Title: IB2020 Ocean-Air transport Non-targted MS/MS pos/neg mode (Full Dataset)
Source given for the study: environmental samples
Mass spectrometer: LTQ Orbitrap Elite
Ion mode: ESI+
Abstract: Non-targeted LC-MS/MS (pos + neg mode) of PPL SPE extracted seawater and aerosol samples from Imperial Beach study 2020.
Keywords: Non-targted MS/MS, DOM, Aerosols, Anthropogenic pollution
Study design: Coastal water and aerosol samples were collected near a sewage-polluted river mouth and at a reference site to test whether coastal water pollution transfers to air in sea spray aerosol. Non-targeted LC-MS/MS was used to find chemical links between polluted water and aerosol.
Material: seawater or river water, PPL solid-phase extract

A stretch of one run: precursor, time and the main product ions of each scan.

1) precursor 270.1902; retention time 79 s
101.058:901
102.062:442
126.090:999
128.070:724
192.063:449
210.111:686
224.090:716
225.130:853
242.077:451
252.047:685
252.085:991
252.122:646
252.157:940
254.804:479

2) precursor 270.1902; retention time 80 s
58.961:300
89.059:711
101.059:999
126.090:980
133.085:667
146.088:302
180.100:331
206.078:364
224.089:641
242.082:344
252.048:608
252.085:743
252.122:524
252.157:515

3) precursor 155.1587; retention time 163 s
91.053:161
92.060:279
121.097:737
155.158:999

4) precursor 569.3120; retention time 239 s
569.310:999

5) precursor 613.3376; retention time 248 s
613.337:999

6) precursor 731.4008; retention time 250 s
731.398:999

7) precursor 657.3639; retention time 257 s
657.362:999

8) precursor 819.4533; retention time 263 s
819.450:999
819.581:34
819.642:36

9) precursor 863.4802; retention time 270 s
863.476:999
863.616:48
863.684:40

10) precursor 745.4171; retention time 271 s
745.414:999
745.527:35
745.581:36

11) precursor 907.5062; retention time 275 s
907.503:999
907.658:32

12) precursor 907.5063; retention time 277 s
907.502:999
907.656:36
907.724:28

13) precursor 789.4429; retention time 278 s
789.439:999
789.564:27
789.620:31

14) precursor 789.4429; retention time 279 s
789.439:999
789.563:31
789.619:28

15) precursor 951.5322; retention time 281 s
951.529:999
951.692:35
951.769:32

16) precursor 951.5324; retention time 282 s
951.527:999
951.690:45
951.766:41

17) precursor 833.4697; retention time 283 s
833.466:999

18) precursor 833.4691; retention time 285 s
833.466:999
833.599:28
833.663:29

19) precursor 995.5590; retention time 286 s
995.553:999
995.727:41
995.811:40

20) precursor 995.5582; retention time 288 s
119.882:6
689.100:6
995.553:999

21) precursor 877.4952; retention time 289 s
877.492:999
877.635:42
877.705:43

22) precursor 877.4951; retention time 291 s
481.258:5
877.492:999

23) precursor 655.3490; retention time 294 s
655.346:999

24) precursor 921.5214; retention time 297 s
921.517:999
921.673:36
921.746:37

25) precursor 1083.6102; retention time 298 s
134.859:19
602.648:20
732.149:20
1083.604:999

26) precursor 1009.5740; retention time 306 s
1009.569:999
1009.755:33
1009.830:31

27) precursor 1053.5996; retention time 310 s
1053.594:999
1053.787:40
1053.872:35

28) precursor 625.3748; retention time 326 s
625.373:999
625.500:27

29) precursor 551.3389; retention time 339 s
89.059:999
117.054:394
133.085:630
139.075:510
437.233:821

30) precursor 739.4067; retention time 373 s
739.404:999

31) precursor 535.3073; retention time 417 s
75.044:8
135.081:8
137.096:13
149.096:10
153.090:8
159.081:8
243.102:8
385.451:8
492.331:10
499.387:18
503.181:13
517.200:9
517.392:17
535.305:999

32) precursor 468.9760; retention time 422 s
156.101:5
169.012:50
174.066:112
175.074:47
186.015:17
193.157:6
300.970:10
324.061:5
326.949:12
342.070:11
452.162:5
468.974:999

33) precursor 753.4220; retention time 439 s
753.419:999

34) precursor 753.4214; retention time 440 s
551.297:7
753.419:999

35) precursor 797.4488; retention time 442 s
797.445:999
797.573:33
797.628:30

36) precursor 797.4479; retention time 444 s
86.096:50
89.059:133
99.877:52
102.895:49
133.085:102
154.807:56
230.248:170
283.973:54
316.148:54
474.836:51
481.259:55
618.305:50
667.961:56
797.448:999

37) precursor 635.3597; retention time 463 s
635.357:999

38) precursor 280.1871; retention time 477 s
280.187:999

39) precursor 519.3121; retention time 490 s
518.298:186
518.353:8
519.310:999

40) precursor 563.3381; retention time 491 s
562.323:400
563.335:999

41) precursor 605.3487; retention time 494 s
605.347:999

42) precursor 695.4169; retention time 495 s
89.059:9
133.085:8
184.072:10
693.397:18
695.413:999

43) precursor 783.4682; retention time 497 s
54.952:8
97.116:11
158.135:10
161.095:15
184.072:20
197.218:9
281.263:10
378.723:10
440.533:9
476.261:10
604.300:9
640.735:9
693.638:9
783.464:999

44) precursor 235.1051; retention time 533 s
111.053:333
112.056:29
152.041:999
168.056:28
192.056:102
200.060:22
216.056:78
220.051:60
224.061:91

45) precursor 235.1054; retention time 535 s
111.053:170
151.038:469
235.105:999

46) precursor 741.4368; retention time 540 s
184.072:19
393.204:6
741.434:999

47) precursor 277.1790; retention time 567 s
161.095:77
163.074:26
165.054:44
179.069:23
193.121:29
203.105:48
217.157:24
219.137:43
221.116:327
235.132:41
235.167:72
259.167:34
259.204:23
277.180:999

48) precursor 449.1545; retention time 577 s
89.059:21
109.101:25
111.116:22
321.203:21
365.085:29
375.093:24
383.095:58
403.121:401
408.125:115
421.131:421
426.137:999
444.148:265
449.159:79

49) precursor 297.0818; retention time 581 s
95.085:10
109.100:9
121.100:8
133.100:11
135.116:9
237.127:9
241.021:11
254.028:9
255.036:13
255.136:9
268.045:8
279.158:8
279.230:8
297.084:999

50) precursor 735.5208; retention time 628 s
735.518:999
735.630:31
735.680:29

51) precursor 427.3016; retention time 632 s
95.085:5
115.038:6
409.348:7
427.296:999

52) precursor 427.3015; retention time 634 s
409.346:999

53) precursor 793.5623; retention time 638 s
793.559:999
793.683:42
793.742:37

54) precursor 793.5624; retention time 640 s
184.072:10
793.559:999

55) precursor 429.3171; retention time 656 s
428.198:17
428.340:213
429.209:52
429.315:999

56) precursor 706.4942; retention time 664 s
71.085:25
184.072:32
327.076:85
328.077:52
439.198:96
453.218:89
454.220:150
495.262:999
551.325:909
579.348:30
580.357:108
607.387:297
663.444:48
706.501:65

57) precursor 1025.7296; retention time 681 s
59.086:10
82.989:14
143.040:11
263.188:10
309.762:10
331.192:9
402.018:10
444.139:11
468.823:10
547.854:11
559.758:10
795.771:10
837.289:11
1025.723:999

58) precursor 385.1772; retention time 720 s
385.176:999
385.289:100

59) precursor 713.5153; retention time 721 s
152.019:61
160.115:39
195.001:79
200.991:39
385.172:130
428.115:41
494.797:46
535.926:42
577.328:44
586.760:42
606.215:42
655.456:96
663.638:41
713.515:999

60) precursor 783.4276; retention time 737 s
270.984:118
273.178:105
329.025:58
555.217:999
556.220:224
783.423:362

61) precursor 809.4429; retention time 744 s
270.984:162
273.178:70
288.993:26
299.194:84
329.025:105
555.217:999
556.218:84
581.232:617
582.236:66
809.439:767

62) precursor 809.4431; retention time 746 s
270.984:149
273.178:53
288.994:28
299.193:81
329.025:72
555.216:999
556.219:115
581.232:538
582.237:81
809.437:820

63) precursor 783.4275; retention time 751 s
270.984:108
273.178:97
288.994:20
329.025:52
555.217:999
556.220:257
557.218:58
783.424:454

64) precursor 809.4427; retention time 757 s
86.027:22
87.872:28
130.112:21
211.841:20
270.984:168
273.179:73
288.996:39
299.193:97
329.026:117
438.871:20
555.217:999
581.232:693
583.252:32
809.439:868

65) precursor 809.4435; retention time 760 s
148.045:24
270.984:183
273.179:79
288.995:43
298.312:24
299.195:85
329.026:79
555.216:999
564.468:26
581.232:680
583.248:26
726.573:23
776.360:27
809.439:894

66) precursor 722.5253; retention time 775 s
397.152:34
467.231:249
537.309:999
607.387:201

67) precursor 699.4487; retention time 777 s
78.080:10
119.022:11
121.012:9
140.149:10
152.874:10
219.921:10
309.892:10
389.248:11
478.126:10
506.991:10
511.892:12
608.017:11
670.399:12
699.445:999

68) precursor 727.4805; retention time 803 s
727.478:999

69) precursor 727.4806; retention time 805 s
727.478:999

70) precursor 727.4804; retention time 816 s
641.364:8
727.478:999

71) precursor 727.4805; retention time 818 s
641.365:7
727.477:999

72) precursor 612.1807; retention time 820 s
91.057:317
149.044:133
167.054:213
221.083:183
239.093:398
241.090:175
285.008:282
287.005:220
299.059:311
301.057:276
355.067:607
356.068:359
357.065:999
420.990:173

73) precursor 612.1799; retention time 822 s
91.057:367
167.054:223
221.083:194
239.093:391
241.090:189
285.008:286
287.006:254
299.060:305
300.060:166
301.057:270
355.067:618
356.068:327
357.065:999
420.991:162

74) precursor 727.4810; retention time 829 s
642.364:6
727.477:999

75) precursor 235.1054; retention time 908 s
111.053:169
151.038:510
161.096:39
161.132:36
175.075:68
175.111:59
179.105:73
189.091:60
189.127:60
193.085:38
207.100:63
217.085:72
217.120:63
235.106:999
